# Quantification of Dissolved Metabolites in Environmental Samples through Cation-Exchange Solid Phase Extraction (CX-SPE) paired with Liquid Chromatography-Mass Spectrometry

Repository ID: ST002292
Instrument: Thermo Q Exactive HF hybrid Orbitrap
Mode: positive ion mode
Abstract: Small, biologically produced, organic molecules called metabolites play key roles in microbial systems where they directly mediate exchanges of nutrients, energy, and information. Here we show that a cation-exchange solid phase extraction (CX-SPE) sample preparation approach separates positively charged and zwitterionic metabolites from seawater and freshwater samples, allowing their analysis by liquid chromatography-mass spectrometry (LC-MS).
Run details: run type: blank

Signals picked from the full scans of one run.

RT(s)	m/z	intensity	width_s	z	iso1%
382	194.129	2.2e4	59	-	-
382	140.143	1.7e4	17	-	-
382	297.192	1.6e4	5	-	-
382	243.134	1.6e4	8	-	-
382	96.058	1.5e4	9	-	-
383	336.148	4.0e4	48	-	-
383	416.214	3.7e4	20	-	-
383	152.071	1.8e4	20	-	-
383	258.243	1.7e4	24	-	-
384	139.098	2.5e4	18	-	-
384	344.228	1.9e4	19	-	-
384	242.284	1.9e4	9	-	-
384	150.092	1.9e4	18	-	-
385	126.078	3.3e4	11	-	-
385	240.142	2.3e4	151	-	-
385	304.176	1.9e4	9	-	-
386	91.095	3.5e4	33	-	-
386	354.337	2.5e4	12	-	-
386	169.097	2.4e4	54	-	-
386	108.056	2.0e4	38	-	-
386	100.087	1.8e4	9	-	-
386	381.110	1.7e4	9	-	-
386	212.164	1.6e4	12	-	-
386	130.061	1.6e4	9	-	-
386	143.118	1.5e4	12	-	-
388	132.056	2.3e4	20	-	-
389	380.174	5.7e4	149	-	-
389	394.190	3.4e4	59	-	-
389	620.943	3.1e4	6	-	-
389	354.051	2.4e4	144	-	-
389	318.301	2.3e4	71	-	-
389	140.118	2.2e4	7	-	-
389	240.123	1.9e4	5	-	-
389	230.118	1.7e4	8	-	-
389	289.249	1.7e4	9	-	-
389	163.123	1.7e4	11	-	-
389	178.108	1.6e4	7	-	-
390	401.207	1.8e4	8	-	-
390	105.034	1.5e4	6	-	-
391	126.077	3.6e4	7	-	-
391	120.056	3.2e4	38	-	-
391	198.149	2.9e4	170	-	-
391	246.134	2.2e4	31	-	-
391	261.160	1.9e4	10	-	-
391	164.118	1.6e4	8	-	-
391	452.322	1.4e4	7	-	-
392	136.076	2.2e4	65	-	-
392	106.066	1.9e4	16	-	-
393	113.060	2.1e4	47	-	-
393	82.053	1.5e4	13	-	-
393	122.060	2.4e4	66	-	-
393	131.082	2.0e4	11	-	-
393	399.347	2.0e4	19	-	-
393	98.061	2.0e4	51	-	-
393	335.159	1.8e4	14	-	-
393	127.062	1.8e4	16	-	-
393	157.170	1.6e4	7	-	-
393	147.092	1.5e4	16	-	-
394	506.206	3.3e4	101	-	-
394	137.071	2.3e4	31	-	-
394	148.112	2.2e4	39	-	-
395	126.077	3.7e4	8	-	-
395	185.165	3.3e4	39	-	-
395	226.108	2.8e4	161	-	-
395	217.089	1.9e4	26	-	-
395	331.202	1.7e4	10	-	-
396	178.123	1.0e5	358	-	-
396	154.086	2.9e4	86	-	-
396	178.986	2.2e4	29	-	-
396	143.118	2.0e4	12	-	-
396	140.986	2.0e4	42	-	-
396	406.057	1.9e4	20	-	-
396	170.129	1.7e4	18	-	-
396	352.047	1.6e4	7	-	-
396	233.112	1.5e4	7	-	-
396	88.022	1.5e4	20	-	-
397	420.121	9.9e4	185	-	-
397	396.169	3.4e4	71	-	-
397	340.123	2.1e4	34	-	-
397	86.097	2.1e4	21	-	-
397	371.229	2.0e4	49	-	-
397	134.097	1.7e4	24	-	-
397	100.051	1.7e4	17	-	-
398	96.058	2.4e4	49	-	-
398	523.232	1.7e4	8	-	-
398	82.049	1.7e4	31	-	-
399	369.101	2.1e4	11	-	-
399	318.170	1.7e4	7	-	-
400	217.107	2.1e4	23	-	-
400	117.103	1.8e4	9	-	-
400	167.118	1.5e4	8	-	-
401	135.067	2.2e4	13	-	-
401	261.160	2.1e4	12	-	-
401	349.994	2.0e4	13	-	-
401	178.108	1.8e4	8	-	-
401	319.055	1.8e4	8	-	-
402	164.107	1.6e4	7	-	-
403	140.107	2.1e4	37	-	-
403	243.150	1.9e4	24	-	-
403	102.055	1.7e4	13	-	-
403	164.118	1.7e4	6	-	-
403	212.164	1.6e4	14	-	-
403	245.150	1.5e4	13	-	-
403	214.180	1.5e4	8	-	-
404	126.077	3.9e4	7	-	-
404	536.166	2.1e4	12	-	-
404	162.113	2.0e4	16	-	-
404	140.071	1.6e4	14	-	-
404	659.287	1.5e4	8	-	-
405	101.108	1.9e4	7	-	-
405	144.081	1.8e4	15	-	-
405	219.047	1.7e4	15	-	-
405	234.185	1.7e4	11	-	-
406	104.107	2.8e4	23	-	-
406	109.102	2.4e4	77	-	-
406	165.139	1.8e4	17	-	-
406	90.055	1.7e4	26	-	-
407	158.097	1.9e4	15	-	-
408	222.149	1.8e4	24	-	-
409	236.128	6.8e4	17	-	-
409	279.159	3.0e4	53	-	-
409	312.041	2.2e4	93	-	-
409	67.030	2.1e4	67	-	-
409	82.053	1.9e4	13	-	-
409	85.040	1.8e4	13	-	-
409	124.040	1.7e4	16	-	-
409	352.047	1.6e4	15	-	-
409	438.179	3.1e4	104	-	-
409	158.118	2.5e4	46	-	-
409	227.183	1.9e4	15	-	-
409	210.185	1.5e4	7	-	-
409	193.159	1.5e4	6	-	-
410	126.077	4.8e4	6	-	-
410	369.101	2.4e4	17	-	-
410	453.190	1.8e4	23	-	-
410	371.327	1.7e4	18	-	-
410	344.228	1.6e4	8	-	-
411	97.065	2.8e4	208	-	-
411	141.066	2.0e4	23	-	-
411	179.064	1.7e4	6	-	-
411	506.040	1.5e4	8	-	-
412	164.107	1.9e4	26	-	-
412	139.018	1.4e4	7	-	-
413	137.082	2.6e4	21	-	-
413	130.061	2.3e4	24	-	-
413	84.045	2.2e4	118	-	-
413	202.108	1.9e4	10	-	-
413	273.147	1.9e4	11	-	-
413	137.071	1.7e4	8	-	-
413	149.060	1.6e4	14	-	-
414	226.211	2.6e4	105	-	-
414	132.056	2.5e4	17	-	-
414	302.138	2.4e4	43	-	-
414	298.176	2.1e4	20	-	-
414	484.058	1.9e4	27	-	-
414	354.337	1.7e4	8	-	-
414	212.324	1.6e4	10	-	-
414	502.920	1.6e4	12	-	-
415	505.222	5.4e4	90	-	-
415	140.118	2.2e4	25	-	-
415	399.347	2.2e4	15	-	-
415	381.110	2.0e4	29	-	-
415	268.155	1.8e4	15	-	-
415	138.055	1.6e4	25	-	-
417	493.327	1.7e4	18	-	-
418	220.169	1.8e4	8	-	-
418	151.073	1.7e4	6	-	-
419	193.095	1.1e5	100	-	-
419	422.184	7.3e4	162	-	-
419	60.082	3.1e4	18	-	-
419	108.081	2.2e4	51	-	-
419	368.601	1.7e4	14	-	-
420	148.097	2.5e4	53	-	-
420	154.050	1.9e4	10	-	-
420	506.225	1.7e4	14	-	-
420	561.082	1.7e4	11	-	-
420	105.034	1.6e4	18	-	-
421	199.181	7.4e4	81	-	-
421	139.073	5.9e4	14	-	-
421	251.223	2.2e4	59	-	-
421	154.098	2.0e4	73	-	-
421	313.143	2.0e4	6	-	-
421	117.103	1.6e4	15	-	-
423	157.083	3.5e4	11	-	-
423	224.100	2.9e4	264	-	-
423	145.076	2.3e4	95	-	-
423	318.301	1.9e4	8	-	-
423	172.110	1.7e4	12	-	-
423	229.155	1.6e4	15	-	-
425	102.055	2.2e4	13	-	-
425	319.055	1.8e4	7	-	-
425	97.084	1.7e4	8	-	-
425	163.012	1.6e4	6	-	-
426	523.232	1.9e4	14	-	-
426	176.139	1.8e4	7	-	-
427	391.190	3.3e4	81	-	-
427	680.480	2.4e4	20	-	-
427	521.217	2.2e4	13	-	-
427	474.646	1.8e4	10	-	-
427	150.091	1.7e4	9	-	-
